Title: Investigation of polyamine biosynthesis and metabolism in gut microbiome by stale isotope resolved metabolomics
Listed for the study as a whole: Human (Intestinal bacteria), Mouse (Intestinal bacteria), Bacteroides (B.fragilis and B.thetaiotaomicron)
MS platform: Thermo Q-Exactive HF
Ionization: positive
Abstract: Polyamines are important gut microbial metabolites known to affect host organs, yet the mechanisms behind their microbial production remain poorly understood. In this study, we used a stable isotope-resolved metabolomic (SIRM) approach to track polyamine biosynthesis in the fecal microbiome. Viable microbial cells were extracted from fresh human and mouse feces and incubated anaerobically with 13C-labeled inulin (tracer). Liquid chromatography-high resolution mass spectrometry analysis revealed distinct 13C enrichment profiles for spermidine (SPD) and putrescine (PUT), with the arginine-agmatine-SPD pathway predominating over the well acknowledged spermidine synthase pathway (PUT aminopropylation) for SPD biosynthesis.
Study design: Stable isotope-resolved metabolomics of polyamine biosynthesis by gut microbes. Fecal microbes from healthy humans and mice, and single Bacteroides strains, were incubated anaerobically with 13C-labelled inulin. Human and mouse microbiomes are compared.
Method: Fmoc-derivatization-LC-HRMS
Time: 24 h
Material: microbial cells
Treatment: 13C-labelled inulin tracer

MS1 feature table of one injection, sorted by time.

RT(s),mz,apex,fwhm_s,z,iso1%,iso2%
522,130.1539,1.7e6,4,-,-,-
522,143.1066,6.4e5,87,-,-,-
522,393.2853,5.2e5,4,-,-,-
523,136.0214,1.9e6,16,-,-,-
523,139.1115,1.6e6,9,-,-,-
523,239.0698,1.5e6,6,1,18,-
523,137.1322,9.4e5,134,-,-,-
523,131.1649,7.5e5,7,-,-,-
523,130.1546,1.9e6,4,-,-,-
523,115.1118,1.2e6,10,-,-,-
523,130.1986,6.5e5,7,-,-,-
523,81.0704,2.1e6,16,-,-,-
523,167.0852,5.0e5,4,-,-,-
524,298.0813,5.0e5,20,-,-,-
524,114.0915,2.8e6,22,-,-,-
524,425.2061,8.6e5,6,-,-,-
524,137.0595,6.9e5,98,-,-,-
525,130.1187,6.2e5,4,-,-,-
526,80.0500,1.4e6,11,-,-,-
526,130.1539,1.9e6,6,-,-,-
526,102.1280,1.9e6,11,-,-,-
526,100.0841,5.4e5,19,-,-,-
526,275.2577,5.1e5,118,-,-,-
527,136.0214,1.8e6,3,-,-,-
527,281.0506,8.7e5,86,-,-,-
527,81.0704,2.2e6,2,-,-,-
527,79.0548,2.1e6,42,-,-,-
527,195.1377,1.0e6,7,1,15,-
528,194.0479,6.5e5,5,-,-,-
528,445.2115,1.1e6,7,1,33,-
528,91.0394,1.5e6,2,1,3,-
529,89.0601,2.8e6,4,-,-,-
529,135.1166,1.2e6,81,1,18,-
529,133.0315,1.6e6,6,1,7,-
529,109.1014,5.8e5,53,-,-,-
529,199.1802,5.0e5,111,-,-,-
529,139.1115,1.5e6,50,-,-,-
529,115.1118,1.0e6,31,1,9,-
530,79.0548,1.7e6,4,-,-,-
530,136.0214,1.7e6,3,-,-,-
530,394.1072,9.2e5,5,1,25,-
530,271.0782,7.8e5,5,1,17,-
530,130.1545,1.8e6,9,-,-,-
531,130.1986,7.2e5,8,-,-,-
532,301.0579,5.1e5,57,-,-,-
532,114.0915,2.8e6,4,-,-,-
532,104.0708,1.5e6,1,-,-,-
533,89.0601,2.8e6,6,-,-,-
533,81.0704,2.0e6,3,-,-,-
533,91.0394,1.6e6,14,1,3,-
533,79.0548,1.5e6,2,-,-,-
533,461.2721,1.4e6,7,1,22,-
533,124.0869,5.3e5,19,-,-,-
533,130.1542,2.1e6,6,-,-,-
533,130.1190,6.8e5,2,-,-,-
534,135.0803,1.7e6,7,1,12,-
534,446.2530,8.7e5,7,-,-,-
534,397.2001,6.4e5,7,-,-,-
534,98.5123,4.8e5,3,-,-,-
534,114.0915,2.9e6,6,-,-,-
534,79.0548,1.6e6,2,-,-,-
535,295.1171,6.7e5,6,-,-,-
535,136.0214,1.8e6,19,-,-,-
535,130.1199,6.2e5,2,-,-,-
535,453.1666,2.7e6,7,1,26,9
535,281.1379,2.3e6,7,-,-,-
535,284.3307,1.8e6,10,-,-,-
535,438.1961,1.8e6,6,1,22,-
535,851.3963,6.6e5,4,1,47,-
535,271.2626,5.6e5,90,-,-,-
536,451.2220,1.7e6,6,1,27,-
536,179.0767,9.8e5,3,-,-,-
536,357.1802,3.0e6,8,1,28,-
536,341.1571,2.6e6,7,-,-,-
536,97.1015,5.7e5,42,-,-,-
536,121.1012,6.7e5,20,-,-,-
537,130.1545,1.9e6,6,-,-,-
537,473.2040,8.6e5,7,1,35,-
537,98.0604,1.1e6,6,-,-,-
537,159.0650,7.1e5,106,-,-,-
537,130.1670,5.9e5,10,-,-,-
537,144.0653,5.1e5,8,-,-,-
538,108.0527,1.0e6,72,-,-,-
538,296.1640,9.4e5,7,1,24,-
538,385.2114,4.9e5,5,-,-,-
538,105.0741,1.5e6,7,1,13,-
538,130.1989,7.2e5,7,-,-,-
539,378.1093,7.7e5,7,-,-,-
539,364.0938,1.3e6,7,1,27,-
539,363.1390,9.7e5,6,-,-,-
540,114.0915,2.6e6,3,-,-,-
540,130.1549,1.8e6,6,-,-,-
540,372.1994,1.1e6,9,1,16,-
541,130.1540,2.1e6,13,-,-,-
541,124.0869,4.8e5,4,-,-,-
542,114.0914,2.6e6,1,-,-,-
542,80.0500,1.5e6,14,-,-,-
542,183.0802,2.9e6,8,1,13,-
543,130.1186,6.9e5,7,-,-,-
543,88.1125,1.9e6,24,-,-,-
544,89.0601,2.7e6,5,1,7,-
544,149.0447,6.1e5,100,-,-,-
544,129.1274,2.0e6,8,1,10,-
544,91.0394,1.5e6,4,-,-,-
544,205.0968,1.2e6,7,1,15,-
544,249.0865,9.4e5,6,1,13,-
544,95.0859,7.0e5,6,-,-,-
544,79.0548,1.5e6,10,-,-,-
544,111.1170,1.3e6,9,1,13,-
544,384.1434,8.5e5,6,1,31,-
544,444.1911,6.7e5,6,-,-,-
545,193.1009,2.4e6,6,-,-,-
545,449.1464,1.5e6,5,1,29,4
545,406.1253,1.1e6,5,1,24,-
545,188.0703,1.7e6,7,1,16,-
545,186.1849,5.2e5,8,-,-,-
545,121.0648,6.5e5,13,-,-,-
545,100.0841,4.9e5,98,-,-,-
546,114.0915,2.8e6,4,-,-,-
546,101.0964,1.3e6,5,-,-,-
546,81.0704,2.0e6,3,-,-,-
546,130.1988,7.1e5,8,1,8,-
546,121.1012,6.7e5,25,-,-,-
547,116.0343,1.4e6,9,1,8,-
547,198.1850,5.7e5,6,-,-,-
547,102.1280,2.2e6,27,-,-,-
548,451.2220,1.3e6,7,1,31,-
548,376.0575,2.0e6,6,-,-,-
548,116.0527,1.7e6,9,-,-,-
548,79.0548,1.4e6,5,-,-,-
548,383.1593,1.1e6,8,1,31,-
548,473.2041,7.9e5,6,1,29,-
548,378.0940,7.4e5,8,1,28,-
548,224.1277,5.3e5,86,-,-,-
548,115.0391,2.2e6,14,-,-,-
549,101.0964,1.4e6,2,-,-,-
549,130.1542,1.9e6,5,-,-,-
549,80.0500,1.4e6,10,-,-,-
549,377.1657,5.4e5,6,-,-,-
550,89.0601,2.7e6,7,-,-,-
550,131.1566,9.7e5,1,-,-,-
550,81.0704,2.1e6,3,-,-,-
550,130.1542,2.2e6,8,-,-,-
550,412.0640,9.9e5,6,1,23,-
550,408.0838,5.3e5,14,-,-,-
551,130.1186,6.9e5,6,-,-,-
551,130.1548,2.2e6,2,-,-,-
551,440.4091,1.8e6,5,1,29,-
551,150.9881,7.2e5,6,-,-,-
552,407.1087,6.0e5,5,1,30,-
552,130.1196,7.0e5,2,1,8,-
552,241.0854,6.8e5,6,-,-,-
552,114.0915,2.9e6,2,-,-,-
552,104.0497,2.7e6,2,-,-,-
552,88.0761,5.8e5,153,-,-,-
553,390.0821,2.1e6,6,1,28,-
553,131.1560,1.0e6,5,-,-,-
553,212.0041,4.9e5,5,1,7,-
553,168.0145,2.1e6,6,-,-,-
553,136.0213,1.7e6,6,-,-,-
553,98.5123,4.7e5,7,-,-,-
554,80.0500,1.4e6,2,-,-,-
554,415.1857,1.0e6,19,1,30,-
554,130.1989,7.4e5,4,-,-,-
554,374.3621,1.1e6,8,-,-,-
554,123.1169,5.7e5,79,-,-,-
555,85.0653,7.9e5,8,-,-,-
555,104.0497,1.6e6,8,-,-,-
555,149.9772,6.9e5,118,-,-,-
556,130.1541,2.1e6,6,-,-,-
556,101.0964,1.4e6,4,-,-,-
556,91.0394,1.4e6,3,-,-,-
556,130.1186,6.9e5,3,1,7,-
557,81.0704,2.0e6,6,-,-,-
557,163.0387,5.9e5,11,-,-,-
557,116.0527,1.5e6,3,-,-,-
557,131.1560,9.8e5,2,-,-,-
557,227.2001,6.8e5,7,-,-,-
557,124.0869,5.2e5,14,-,-,-
558,114.0915,2.9e6,10,-,-,-
559,120.0808,9.7e5,1,-,-,-
559,131.1560,9.3e5,3,-,-,-
559,136.0213,1.7e6,1,-,-,-
560,116.0527,1.5e6,2,-,-,-
560,130.1981,7.8e5,2,-,-,-
560,111.1170,2.6e6,4,-,-,-
560,88.1125,1.8e6,7,-,-,-
560,83.0860,5.6e5,58,-,-,-
561,199.1690,2.0e6,7,1,16,-
561,91.0394,1.5e6,14,-,-,-
561,130.1543,2.4e6,7,-,-,-
561,130.1543,2.2e6,8,-,-,-
561,136.0213,1.9e6,4,-,-,-
561,85.0653,9.0e5,19,-,-,-
562,270.3150,2.3e6,9,1,19,-
562,510.3571,1.1e6,6,1,41,10
562,372.3464,6.6e5,7,1,28,-
562,433.2114,6.3e5,4,1,36,-
562,111.1170,2.9e6,3,1,8,-
563,405.1801,1.7e6,6,-,-,-
563,130.1210,5.7e5,2,-,-,-
563,89.0601,2.8e6,5,-,-,-
563,86.0969,2.3e6,2,-,-,-
563,210.0757,2.2e6,7,-,-,-
563,102.1280,2.1e6,12,-,-,-
563,167.0894,2.0e6,7,-,-,-
563,115.1119,9.9e5,52,-,-,-
563,130.1990,7.9e5,3,-,-,-
563,114.0914,2.7e6,1,-,-,-
563,113.0962,5.2e5,61,-,-,-
564,344.1638,1.0e6,6,1,23,-
564,164.0703,7.3e5,5,-,-,-
564,130.1543,2.2e6,7,-,-,-
564,389.1569,1.9e6,6,1,17,-
564,426.1094,8.8e5,4,1,28,-
564,453.2376,7.3e5,6,1,29,-
564,359.1644,1.5e6,6,-,-,-
564,376.1907,6.0e5,7,1,10,-
564,179.0768,5.2e5,3,-,-,-
564,146.0599,4.8e5,6,-,-,-
565,114.0915,2.8e6,4,-,-,-
565,302.2684,5.4e5,6,-,-,-
565,121.1012,5.3e5,2,-,-,-
566,116.0527,1.7e6,14,-,-,-
566,385.2114,7.6e5,10,1,30,-
567,130.1547,2.4e6,5,-,-,-
567,124.0869,5.4e5,14,-,-,-
567,158.0810,5.2e5,8,-,-,-
568,392.1251,2.8e6,8,1,25,-
568,178.0774,2.4e6,7,-,-,-
568,399.2271,2.4e6,10,1,25,-
568,112.0758,6.5e5,7,-,-,-
568,310.1796,2.7e6,7,1,21,-
568,81.0704,1.8e6,5,-,-,-
568,372.1994,1.7e6,7,-,-,-
568,101.0964,1.3e6,10,-,-,-
568,729.3132,1.0e6,6,-,-,-
568,131.1560,9.8e5,6,-,-,-
568,104.0497,2.5e6,2,-,-,-
569,114.0915,2.8e6,2,-,-,-
569,89.0601,2.5e6,3,1,7,-
569,81.0704,1.8e6,1,-,-,-
570,131.1560,1.0e6,2,-,-,-
570,130.1221,5.5e5,5,-,-,-
570,81.0704,1.8e6,2,-,-,-
570,136.0214,1.6e6,8,-,-,-
571,188.1067,6.9e5,7,-,-,-
571,88.1125,2.1e6,22,-,-,-
571,91.0394,1.3e6,4,-,-,-
571,174.1276,1.1e6,7,1,13,-
571,130.1188,7.9e5,2,1,10,-
571,149.0595,5.0e5,7,-,-,-
571,130.1544,2.0e6,3,-,-,-
571,209.1533,1.1e6,7,1,17,-
572,131.1561,1.1e6,2,-,-,-
572,81.0704,1.7e6,2,-,-,-
573,131.1560,1.1e6,3,-,-,-
573,114.0915,2.9e6,5,-,-,-
573,124.0869,5.5e5,3,-,-,-
574,130.1540,2.2e6,4,-,-,-
574,102.1280,2.1e6,11,-,-,-
574,81.0704,1.9e6,8,-,-,-
574,101.0964,1.2e6,2,-,-,-
575,79.0548,1.4e6,2,-,-,-
575,116.0527,1.6e6,2,-,-,-
575,130.1194,8.7e5,2,-,-,-
576,89.0601,2.5e6,2,-,-,-
576,130.1542,2.2e6,6,-,-,-
576,109.1014,4.9e5,72,-,-,-
576,104.0497,2.1e6,4,-,-,-
576,101.0964,1.3e6,3,-,-,-
576,130.1208,5.7e5,1,-,-,-
576,114.0915,2.9e6,2,-,-,-
577,130.1983,8.5e5,2,-,-,-
577,130.1543,2.5e6,4,-,-,-
578,130.1544,2.2e6,4,-,-,-
578,80.0500,1.5e6,10,-,-,-
578,131.1566,9.5e5,1,-,-,-
578,116.0527,1.6e6,12,-,-,-
578,79.0548,1.6e6,3,-,-,-
579,91.0394,1.5e6,7,-,-,-
579,101.0964,1.3e6,1,-,-,-
579,121.1013,5.4e5,19,-,-,-
579,219.1740,4.9e5,11,-,-,-
580,89.0601,2.7e6,6,-,-,-
580,101.0964,1.1e6,3,-,-,-
580,130.1993,8.5e5,2,-,-,-
580,85.0653,8.0e5,8,1,7,-
580,114.0915,2.9e6,8,-,-,-
581,136.0213,1.7e6,7,-,-,-
581,130.1186,8.8e5,1,-,-,-
583,104.0497,1.4e6,1,-,-,-
583,415.1855,5.5e5,23,-,-,-
583,101.0964,1.2e6,3,-,-,-
584,102.1280,2.1e6,10,-,-,-
585,104.0497,1.7e6,3,-,-,-
585,131.1568,8.0e5,2,-,-,-
585,130.1214,5.5e5,2,-,-,-
585,79.0548,1.3e6,4,-,-,-
585,88.1125,1.9e6,3,-,-,-
585,101.0964,1.2e6,7,-,-,-
585,130.1990,8.7e5,6,-,-,-
585,130.1178,5.7e5,2,-,-,-
586,139.1116,1.3e6,10,-,-,-
586,130.1194,8.9e5,2,-,-,-
586,253.1793,5.3e5,5,1,17,-
587,130.1545,2.5e6,7,-,-,-
587,89.0602,2.5e6,7,-,-,-
587,81.0704,1.8e6,11,1,9,-
587,136.0214,1.6e6,6,-,-,-
588,130.1545,2.2e6,5,-,-,-
588,104.0497,1.9e6,2,-,-,-
588,91.0394,1.4e6,11,-,-,-
588,79.0548,1.3e6,5,-,-,-
588,121.1013,5.1e5,11,1,15,-
588,102.1280,2.1e6,3,-,-,-
589,114.0915,2.7e6,5,-,-,-
589,124.0869,6.5e5,28,-,-,-
589,171.1378,1.2e6,7,-,-,-
590,80.0500,1.4e6,3,-,-,-
591,114.0915,2.4e6,2,-,-,-
591,104.0497,1.6e6,4,-,-,-
591,200.2006,7.0e5,11,1,15,-
592,89.0601,2.4e6,1,-,-,-
592,116.0528,1.5e6,24,-,-,-
592,130.1995,8.5e5,2,-,-,-
592,149.0595,5.9e5,7,-,-,-
593,130.1183,7.8e5,1,-,-,-
593,88.1125,2.1e6,8,-,-,-
593,507.2274,8.4e5,6,-,-,-
594,272.1277,2.2e6,5,1,18,-
594,88.1125,2.2e6,3,-,-,-
594,81.0704,1.8e6,4,-,-,-
594,130.1989,8.9e5,5,-,-,-
595,114.0915,2.8e6,4,-,-,-
595,428.4455,1.3e6,10,1,32,-
595,80.0500,1.5e6,3,-,-,-
595,136.0213,1.5e6,1,-,-,-
595,131.1566,1.1e6,1,-,-,-
597,91.0394,1.5e6,5,-,-,-
597,79.0548,1.3e6,6,-,-,-
597,89.0601,2.6e6,5,-,-,-
597,104.0497,2.1e6,3,1,8,-
597,81.0704,1.7e6,10,-,-,-
597,85.0653,7.8e5,69,-,-,-
597,88.1125,2.2e6,4,-,-,-
598,130.1543,2.6e6,8,-,-,-
598,81.0703,1.5e6,2,1,10,-
598,468.4405,1.1e6,5,1,31,-
598,540.4252,7.0e5,7,-,-,-
598,114.0915,2.8e6,4,-,-,-
598,80.0500,1.4e6,5,1,8,-
598,102.0916,6.7e5,34,-,-,-
598,130.1210,6.3e5,1,-,-,-
599,79.0548,1.4e6,53,-,-,-
599,102.1280,2.1e6,3,-,-,-
599,131.1662,5.3e5,2,-,-,-
600,131.1560,1.2e6,8,-,-,-
600,114.0915,2.7e6,5,1,9,-
600,136.0214,1.7e6,9,-,-,-
600,101.0964,1.2e6,8,-,-,-
601,102.1280,2.2e6,2,-,-,-
602,88.1125,2.0e6,3,-,-,-
602,108.0527,7.6e5,60,-,-,-
603,130.1989,8.7e5,3,-,-,-
604,114.0915,2.9e6,2,-,-,-
604,89.0602,2.2e6,3,-,-,-
604,102.1280,2.1e6,3,-,-,-
604,121.1013,5.2e5,29,-,-,-
604,80.0500,1.5e6,3,-,-,-
605,88.1125,2.2e6,3,-,-,-
605,130.1187,8.5e5,4,-,-,-
606,102.1280,2.3e6,2,-,-,-
607,81.0704,1.7e6,4,-,-,-
608,124.0869,6.4e5,6,-,-,-
608,89.0602,2.3e6,6,-,-,-
608,101.0964,1.2e6,6,-,-,-
609,130.1994,8.9e5,2,-,-,-
609,81.0704,1.6e6,4,-,-,-
610,102.1280,2.3e6,2,-,-,-
610,136.0214,1.6e6,12,-,-,-
610,80.0500,1.5e6,8,-,-,-
610,99.5125,7.5e5,35,-,-,-
611,88.1125,2.3e6,5,-,-,-
611,114.0915,2.8e6,16,-,-,-
613,102.1280,2.3e6,2,-,-,-
613,88.1125,2.2e6,3,-,-,-
615,89.0602,2.2e6,3,-,-,-
615,130.1196,9.1e5,2,-,-,-
615,80.0501,1.5e6,4,-,-,-
616,81.0704,1.5e6,4,-,-,-
617,130.1987,9.0e5,5,-,-,-
617,102.1280,2.2e6,3,-,-,-
618,279.2315,8.4e5,6,1,27,-
618,130.1185,8.0e5,3,-,-,-
619,294.1484,4.9e5,7,1,22,-
619,130.1542,2.6e6,11,-,-,-
619,81.0704,1.4e6,3,-,-,-
620,116.0708,1.4e6,7,-,-,-
620,323.2113,8.6e5,7,-,-,-
